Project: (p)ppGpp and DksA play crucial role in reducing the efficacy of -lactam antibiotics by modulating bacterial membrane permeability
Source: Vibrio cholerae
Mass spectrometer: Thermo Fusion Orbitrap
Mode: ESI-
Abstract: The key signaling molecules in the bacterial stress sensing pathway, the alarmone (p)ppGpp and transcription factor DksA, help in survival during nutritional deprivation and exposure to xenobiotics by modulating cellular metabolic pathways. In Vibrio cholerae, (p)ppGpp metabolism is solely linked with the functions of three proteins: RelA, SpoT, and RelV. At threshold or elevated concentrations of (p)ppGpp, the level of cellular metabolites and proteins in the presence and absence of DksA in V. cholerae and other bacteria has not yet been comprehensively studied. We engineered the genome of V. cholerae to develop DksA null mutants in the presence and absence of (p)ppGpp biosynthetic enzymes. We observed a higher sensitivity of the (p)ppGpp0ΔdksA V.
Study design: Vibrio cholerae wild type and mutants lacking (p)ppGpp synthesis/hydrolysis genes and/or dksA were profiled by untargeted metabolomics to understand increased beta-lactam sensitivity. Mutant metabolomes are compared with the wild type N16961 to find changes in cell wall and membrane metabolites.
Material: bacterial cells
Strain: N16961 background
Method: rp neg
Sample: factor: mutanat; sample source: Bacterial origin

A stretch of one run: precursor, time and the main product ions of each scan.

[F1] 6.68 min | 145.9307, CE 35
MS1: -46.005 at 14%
- >30%: 61.9879
- 5-30%: 56.7882 / 69.2636 / 72.5607 / 75.3834 / 110.8931 / 113.8869 / 116.4537 / 136.3366

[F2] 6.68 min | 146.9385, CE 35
- >30%: 61.9881

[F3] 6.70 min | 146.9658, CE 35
- >30%: 61.9881

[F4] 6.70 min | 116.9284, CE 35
- >30%: 99.9255 / 116.9281
- 5-30%: 62.5004 / 68.2189 / 73.0292 / 101.6042
- <5%: 50.2835

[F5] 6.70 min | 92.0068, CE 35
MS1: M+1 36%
- >30%: 50.4963 / 51.4993 / 57.6080 / 63.9353 / 69.0889 / 87.2163

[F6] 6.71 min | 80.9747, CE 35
- >30%: 52.0553 / 57.1200 / 65.4659 / 73.4865

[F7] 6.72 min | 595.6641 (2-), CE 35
- >30%: 595.6638
- 5-30%: 61.9880 / 78.9586 / 158.9251 / 272.9570 / 281.7994 / 402.9961 / 453.9315 / 829.4743 / 1114.2568

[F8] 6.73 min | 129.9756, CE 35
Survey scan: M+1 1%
- >30%: 61.9880

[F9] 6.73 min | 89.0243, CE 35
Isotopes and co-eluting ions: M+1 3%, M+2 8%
- >30%: 89.0242
- 5-30%: 50.1766

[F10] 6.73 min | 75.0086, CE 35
- >30%: 75.0083
- 5-30%: 50.6720 / 57.1470 / 70.5594 / 71.4927

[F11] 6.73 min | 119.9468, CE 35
- >30%: 61.9880
- 5-30%: 60.7055 / 62.1230 / 71.6865 / 99.3392 / 102.1010

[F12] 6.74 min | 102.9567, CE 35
- >30%: 52.0662 / 53.8390 / 66.4006 / 70.9707 / 90.2984 / 90.6473 / 94.0027

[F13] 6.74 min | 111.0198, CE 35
- >30%: 80.1853 / 89.3123 / 111.0195

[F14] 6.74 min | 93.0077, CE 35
- >30%: 55.2197 / 55.2383 / 72.6558

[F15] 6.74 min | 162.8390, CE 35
- >30%: 61.9880 / 71.2149 / 78.1842 / 80.1117 / 94.7441 / 97.7939 / 102.1886 / 115.5369 / 155.3139 / 162.8387

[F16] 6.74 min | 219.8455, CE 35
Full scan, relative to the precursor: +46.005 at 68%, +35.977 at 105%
- >30%: 60.7811 / 72.8603 / 79.4776 / 111.0055 / 135.4312 / 135.7458 / 141.5972 / 144.3862 / 159.9454 / 173.5559

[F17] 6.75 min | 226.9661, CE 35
- >30%: 92.9953 / 102.9881 / 130.9831 / 142.9921 / 158.9783 / 162.9984
- 5-30%: 50.0105 / 63.0903 / 120.1037 / 133.0263

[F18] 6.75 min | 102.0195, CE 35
- >30%: 52.1160 / 60.3455 / 62.0903 / 64.4722 / 68.1351 / 70.4727 / 72.6854 / 96.1211

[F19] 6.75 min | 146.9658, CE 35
- >30%: 61.9881

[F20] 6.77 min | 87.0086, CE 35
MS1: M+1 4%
- >30%: 50.1539 / 54.9851 / 65.2379 / 66.0218

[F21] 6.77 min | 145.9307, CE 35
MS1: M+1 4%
- >30%: 52.3427 / 56.2119 / 61.9879 / 63.0821 / 69.6781 / 80.6599 / 108.7933
- 5-30%: 57.5630 / 87.7443

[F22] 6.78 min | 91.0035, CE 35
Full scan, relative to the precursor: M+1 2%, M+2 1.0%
- >30%: 50.4132 / 50.9959 / 53.4673 / 54.4054 / 63.1399 / 67.4781 / 78.4005

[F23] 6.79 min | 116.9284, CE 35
- >30%: 99.9254 / 116.9282
- 5-30%: 73.0292
- <5%: 53.9815

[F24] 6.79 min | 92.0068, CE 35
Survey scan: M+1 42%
- >30%: 55.7727 / 56.2401 / 59.4788 / 62.6202 / 72.9550 / 77.0983

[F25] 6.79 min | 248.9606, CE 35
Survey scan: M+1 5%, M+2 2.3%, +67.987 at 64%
- >30%: 112.9853
- 5-30%: 61.9879 / 92.9193 / 192.8815
- <5%: 98.9443 / 123.0024

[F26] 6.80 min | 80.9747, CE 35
- >30%: 50.4917 / 65.4399 / 66.3789 / 67.0282 / 73.3987

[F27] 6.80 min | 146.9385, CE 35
- >30%: 61.9880

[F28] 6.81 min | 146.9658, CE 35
- >30%: 61.9881

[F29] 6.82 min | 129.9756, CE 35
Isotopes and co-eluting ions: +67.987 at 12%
- >30%: 61.9880

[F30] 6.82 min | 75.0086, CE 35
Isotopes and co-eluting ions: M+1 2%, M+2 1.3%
- >30%: 75.0083
- 5-30%: 56.0277 / 56.1019 / 58.4691 / 72.5437

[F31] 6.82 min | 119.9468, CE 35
- >30%: 61.9881
- 5-30%: 61.7165 / 65.3528 / 72.3321 / 76.0802 / 99.7815

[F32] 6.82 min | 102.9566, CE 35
- >30%: 60.7341 / 62.3474 / 66.6050 / 83.2294 / 99.4980

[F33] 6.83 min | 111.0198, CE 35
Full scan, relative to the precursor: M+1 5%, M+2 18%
- >30%: 54.4336 / 54.9027 / 75.6186 / 78.9585 / 111.0196

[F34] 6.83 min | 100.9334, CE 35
- >30%: 50.8195 / 54.5862 / 57.9934 / 84.7097

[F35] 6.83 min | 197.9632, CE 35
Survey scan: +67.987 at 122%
- >30%: 61.9880
- <5%: 50.3067 / 60.2615 / 71.1153 / 77.2321 / 83.6782 / 91.7335 / 147.7225 / 150.8539 / 186.3191

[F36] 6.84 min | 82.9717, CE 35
- >30%: 51.2051 / 51.8717 / 54.5161 / 55.9476 / 67.8617 / 67.9390 / 72.0029

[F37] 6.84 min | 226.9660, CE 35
- >30%: 92.9953 / 102.9882 / 130.9833 / 142.9921 / 158.9778 / 162.9981
- 5-30%: 137.0022 / 145.1293 / 196.9895

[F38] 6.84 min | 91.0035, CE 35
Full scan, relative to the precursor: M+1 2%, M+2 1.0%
- >30%: 55.5028 / 55.7393 / 57.2220 / 60.7995 / 68.4749 / 75.3744 / 78.2106

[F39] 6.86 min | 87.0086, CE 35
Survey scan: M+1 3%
- >30%: 53.8377 / 56.6944 / 61.5358

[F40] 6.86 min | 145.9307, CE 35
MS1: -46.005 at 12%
- >30%: 61.9881
- 5-30%: 52.0336 / 57.0834 / 65.9640 / 90.0207 / 101.9335

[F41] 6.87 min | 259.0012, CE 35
- >30%: 102.9485 / 146.9381 / 154.9920
- 5-30%: 61.9879 / 118.9657 / 149.9831 / 149.9903 / 150.0119 / 174.9982 / 221.8421

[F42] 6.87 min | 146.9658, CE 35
- >30%: 61.9880

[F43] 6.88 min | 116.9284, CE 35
- >30%: 99.9255 / 116.9281
- 5-30%: 59.0134 / 73.0290
- <5%: 50.9730

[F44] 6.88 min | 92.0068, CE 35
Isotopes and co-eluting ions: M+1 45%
- >30%: 50.4184 / 80.8016 / 82.2710 / 82.7262

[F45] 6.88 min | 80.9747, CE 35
- >30%: 52.4842 / 57.7413 / 57.8022 / 62.8488 / 63.0195 / 69.4345 / 72.9420 / 77.2638

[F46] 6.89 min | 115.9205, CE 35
- >30%: 64.0833 / 66.9315 / 79.0439 / 99.9252

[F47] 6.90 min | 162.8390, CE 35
- >30%: 61.9880 / 72.9691 / 94.1265 / 118.9918 / 152.8466 / 162.8387

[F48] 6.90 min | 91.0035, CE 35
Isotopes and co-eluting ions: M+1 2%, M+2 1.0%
- >30%: 55.9105 / 57.9200 / 58.3469 / 63.3967 / 83.5600 / 85.0884

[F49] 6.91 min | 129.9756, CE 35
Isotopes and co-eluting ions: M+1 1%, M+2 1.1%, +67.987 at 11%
- >30%: 61.9880

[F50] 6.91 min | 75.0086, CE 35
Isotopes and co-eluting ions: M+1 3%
- >30%: 75.0084
- 5-30%: 58.5309 / 58.7577 / 59.5892 / 61.1550 / 62.9175 / 72.9927

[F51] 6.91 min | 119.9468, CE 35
- >30%: 61.9880
- 5-30%: 56.7278 / 71.2684 / 91.6202

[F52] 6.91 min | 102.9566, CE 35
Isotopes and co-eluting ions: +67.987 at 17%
- >30%: 53.2621 / 59.9007 / 67.0149 / 68.5401 / 75.9400 / 94.7680

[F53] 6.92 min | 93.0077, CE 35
- >30%: 51.5337 / 54.8409 / 76.3577 / 77.9412

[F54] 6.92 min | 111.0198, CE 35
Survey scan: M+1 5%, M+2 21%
- >30%: 59.7177 / 69.2305 / 70.2356 / 72.6240 / 76.7967 / 85.3718 / 111.0196

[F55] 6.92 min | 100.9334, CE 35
- >30%: 52.2262 / 65.0345 / 65.9771 / 73.7394 / 82.3980

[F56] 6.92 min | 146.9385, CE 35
- >30%: 61.9881

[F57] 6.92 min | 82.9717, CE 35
- >30%: 53.6799 / 62.0100 / 65.9899 / 77.8584 / 80.5490

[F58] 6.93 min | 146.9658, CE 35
- >30%: 61.9880

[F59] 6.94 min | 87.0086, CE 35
- >30%: 70.2168 / 76.5392

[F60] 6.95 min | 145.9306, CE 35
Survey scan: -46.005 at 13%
- >30%: 61.9879
- 5-30%: 53.5055 / 55.7137 / 57.3829 / 57.4506 / 64.1834 / 105.0459

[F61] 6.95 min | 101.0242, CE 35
- >30%: 60.2251 / 78.9090

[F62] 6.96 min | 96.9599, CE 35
- >30%: 78.9587 / 79.9568 / 96.9597
- 5-30%: 50.9713

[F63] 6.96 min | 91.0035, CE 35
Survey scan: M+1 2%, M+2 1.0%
- >30%: 54.9312 / 69.0068 / 71.4827 / 78.6393

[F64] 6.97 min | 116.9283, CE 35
- >30%: 99.9255 / 116.9282
- 5-30%: 51.3438 / 57.6790 / 62.1238 / 73.0290 / 78.7521 / 93.2985 / 94.3877 / 97.2646

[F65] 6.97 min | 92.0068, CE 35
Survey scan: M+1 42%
- >30%: 51.1679 / 52.3332 / 53.7306 / 59.8283 / 62.2034 / 63.9969 / 66.4584 / 88.6179

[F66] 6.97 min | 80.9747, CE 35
- >30%: 50.4032 / 57.5005 / 57.8118 / 61.0238 / 61.1800 / 61.4422 / 61.8727 / 65.1598 / 77.1443

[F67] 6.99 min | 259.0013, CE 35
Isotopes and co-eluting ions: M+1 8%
- >30%: 102.9484 / 146.9381 / 154.9921
- 5-30%: 61.9879 / 146.9606 / 149.9784 / 149.9929 / 150.0007 / 174.9983 / 221.8423

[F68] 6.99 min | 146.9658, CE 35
- >30%: 61.9881

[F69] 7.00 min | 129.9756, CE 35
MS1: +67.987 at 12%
- >30%: 61.9880

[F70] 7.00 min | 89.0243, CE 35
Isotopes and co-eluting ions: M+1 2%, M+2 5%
- >30%: 89.0241
- 5-30%: 58.0509 / 62.0295 / 77.0752

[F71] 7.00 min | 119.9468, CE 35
- >30%: 61.9881
- 5-30%: 63.7936 / 68.7045 / 70.6177 / 95.5891 / 99.1103 / 100.3951 / 112.1262

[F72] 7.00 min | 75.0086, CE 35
- >30%: 75.0085
- 5-30%: 50.1213 / 50.5240 / 51.3545 / 51.8395 / 55.0753 / 56.4019 / 57.1572 / 57.6076 / 66.1480

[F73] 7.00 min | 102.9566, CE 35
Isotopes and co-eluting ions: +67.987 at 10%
- >30%: 50.9687 / 67.9332 / 88.1178 / 99.0490

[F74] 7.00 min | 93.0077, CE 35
- >30%: 66.0078 / 80.2791

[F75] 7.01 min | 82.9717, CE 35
- >30%: 51.4705 / 60.2247 / 61.3856 / 62.0056

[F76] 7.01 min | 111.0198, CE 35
- >30%: 55.2252 / 63.9808 / 73.5308 / 86.3917 / 95.5491 / 107.9264 / 111.0193

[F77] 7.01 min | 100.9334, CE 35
- >30%: 61.3544 / 63.3027 / 68.1468 / 71.8683 / 76.4095 / 77.4137 / 78.8680 / 83.3704

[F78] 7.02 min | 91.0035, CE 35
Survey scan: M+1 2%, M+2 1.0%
- >30%: 62.9085 / 64.9638 / 70.4547 / 71.1787 / 85.8026

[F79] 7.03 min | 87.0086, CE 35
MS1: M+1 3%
- >30%: 52.8819 / 52.8920 / 60.2147 / 62.1569 / 62.9489 / 69.1052 / 80.8440 / 82.2484

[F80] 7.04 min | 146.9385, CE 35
- >30%: 61.9880

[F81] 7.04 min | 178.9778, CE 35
- >30%: 85.9428 / 90.9978 / 111.9905 / 134.9875

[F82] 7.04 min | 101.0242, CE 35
- >30%: 51.1450 / 55.9319 / 59.5434 / 62.5119 / 91.9239

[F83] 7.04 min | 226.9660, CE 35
- >30%: 92.9953 / 102.9883 / 130.9833 / 142.9922 / 158.9781 / 162.9982
- 5-30%: 73.0403 / 127.0044 / 162.1886 / 198.7892

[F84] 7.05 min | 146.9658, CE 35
- >30%: 61.9880

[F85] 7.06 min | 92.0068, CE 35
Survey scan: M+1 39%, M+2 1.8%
- >30%: 60.4103 / 68.6810 / 71.1898 / 73.8371 / 81.9321 / 89.6098

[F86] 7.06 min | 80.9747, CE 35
- >30%: 53.3254 / 59.5032 / 75.3340

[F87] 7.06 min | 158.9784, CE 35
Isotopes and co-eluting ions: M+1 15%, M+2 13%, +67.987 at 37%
- >30%: 102.9883 / 130.9831
- 5-30%: 51.0040 / 68.9953 / 102.9363

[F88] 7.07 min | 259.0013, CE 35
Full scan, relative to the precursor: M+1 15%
- >30%: 61.9879 / 102.9485 / 146.9381 / 154.9921
- 5-30%: 119.9477 / 161.1257 / 174.9981 / 209.2066 / 221.8418 / 246.0015

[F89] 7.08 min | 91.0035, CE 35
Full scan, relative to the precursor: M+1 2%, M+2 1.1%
- >30%: 58.2179 / 59.4635 / 67.3918

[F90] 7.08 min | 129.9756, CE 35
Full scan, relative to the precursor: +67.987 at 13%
- >30%: 61.9880

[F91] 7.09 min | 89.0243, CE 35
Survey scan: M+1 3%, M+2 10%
- >30%: 89.0240
- 5-30%: 66.2735 / 75.1139 / 77.6788

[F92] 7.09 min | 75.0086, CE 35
- >30%: 75.0083
- 5-30%: 55.8953 / 55.9245 / 57.7112 / 58.3912 / 61.8858 / 70.6414

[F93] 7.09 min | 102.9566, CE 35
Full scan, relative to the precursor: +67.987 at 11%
- >30%: 50.2548 / 52.5203 / 55.7276 / 57.4621 / 61.1668 / 63.5949 / 64.2652 / 64.9160 / 86.3607 / 101.3560

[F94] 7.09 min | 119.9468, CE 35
- >30%: 61.9880
- 5-30%: 55.6810 / 57.2766 / 57.3215 / 60.8120 / 69.2719 / 70.5118 / 104.0487 / 110.6367

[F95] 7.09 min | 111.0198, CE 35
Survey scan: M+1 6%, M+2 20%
- >30%: 55.9239 / 69.0995 / 70.9530 / 111.0195

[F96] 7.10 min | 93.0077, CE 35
- >30%: 57.7078 / 67.1814 / 70.7619 / 80.1492

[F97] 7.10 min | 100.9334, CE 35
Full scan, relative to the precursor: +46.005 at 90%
- >30%: 57.6533 / 60.7025 / 65.8891 / 75.2272 / 85.3615 / 94.6922

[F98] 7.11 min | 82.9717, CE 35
- >30%: 50.0706 / 53.9530 / 55.1759 / 59.5648 / 77.3371

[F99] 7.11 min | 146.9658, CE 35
- >30%: 61.9881

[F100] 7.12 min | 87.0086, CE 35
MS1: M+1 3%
- >30%: 52.7556 / 52.8993 / 65.6013 / 65.9101 / 79.2486

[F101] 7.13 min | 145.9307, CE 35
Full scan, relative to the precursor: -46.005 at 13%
- >30%: 61.9879
- 5-30%: 57.6548 / 60.7644 / 61.4924 / 84.4576 / 100.4087 / 118.8261 / 119.3762 / 137.3141

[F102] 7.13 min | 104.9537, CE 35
- >30%: 52.7145 / 53.4558 / 60.1416 / 67.7572 / 68.8644 / 94.5730

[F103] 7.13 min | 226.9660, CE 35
- >30%: 92.9952 / 130.9833 / 142.9921 / 162.9981
- 5-30%: 76.0716 / 94.1016 / 102.9883 / 158.9783 / 201.7984

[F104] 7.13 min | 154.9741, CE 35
- >30%: 66.9941 / 110.9838 / 150.0023
- 5-30%: 111.0196 / 150.0099

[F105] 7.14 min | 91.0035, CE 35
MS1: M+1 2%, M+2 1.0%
- >30%: 54.6150 / 57.7665 / 59.5668 / 81.1717

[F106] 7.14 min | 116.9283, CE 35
- >30%: 99.9255 / 116.9282
- 5-30%: 73.0290 / 112.0258
- <5%: 59.0135 / 79.0099

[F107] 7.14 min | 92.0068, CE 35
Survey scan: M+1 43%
- >30%: 56.4022 / 58.8771 / 61.3044 / 76.0400 / 86.8147

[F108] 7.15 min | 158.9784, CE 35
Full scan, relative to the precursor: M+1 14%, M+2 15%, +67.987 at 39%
- >30%: 102.9883 / 130.9832
- 5-30%: 68.9952 / 70.8921 / 86.9934 / 109.9157 / 111.1508

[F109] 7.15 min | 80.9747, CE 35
- >30%: 50.0740 / 59.1337 / 70.8678 / 72.8981 / 72.9859

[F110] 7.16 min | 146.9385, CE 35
- >30%: 61.9881

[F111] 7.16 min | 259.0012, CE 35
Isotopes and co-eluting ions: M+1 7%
- >30%: 61.9879 / 102.9485 / 146.9381 / 154.9924
- 5-30%: 58.9585 / 116.9815 / 116.9864 / 174.9986 / 245.8905 / 250.8221

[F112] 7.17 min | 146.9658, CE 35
- >30%: 61.9881

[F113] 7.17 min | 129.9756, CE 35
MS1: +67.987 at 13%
- >30%: 61.9880

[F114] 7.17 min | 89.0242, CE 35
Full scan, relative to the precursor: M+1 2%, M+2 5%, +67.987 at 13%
- >30%: 89.0240
- 5-30%: 57.2195 / 58.1941 / 64.7915 / 86.0578 / 86.5635

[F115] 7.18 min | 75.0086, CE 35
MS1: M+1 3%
- >30%: 75.0084
- 5-30%: 53.9533 / 61.3167 / 61.5631 / 65.4929 / 71.2014

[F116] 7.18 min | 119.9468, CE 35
- >30%: 61.9880
- 5-30%: 51.3619 / 57.7252 / 79.0610 / 92.2855 / 94.6036 / 104.3873 / 110.3095
- <5%: 51.3294 / 62.8287

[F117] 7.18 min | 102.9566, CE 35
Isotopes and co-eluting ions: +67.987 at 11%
- >30%: 53.9500 / 64.0173 / 64.8086 / 71.7650

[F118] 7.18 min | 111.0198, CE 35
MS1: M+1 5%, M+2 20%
- >30%: 52.1461 / 62.4355 / 67.1781 / 69.5506 / 69.8757 / 83.8135 / 84.5892 / 98.6744 / 111.0193
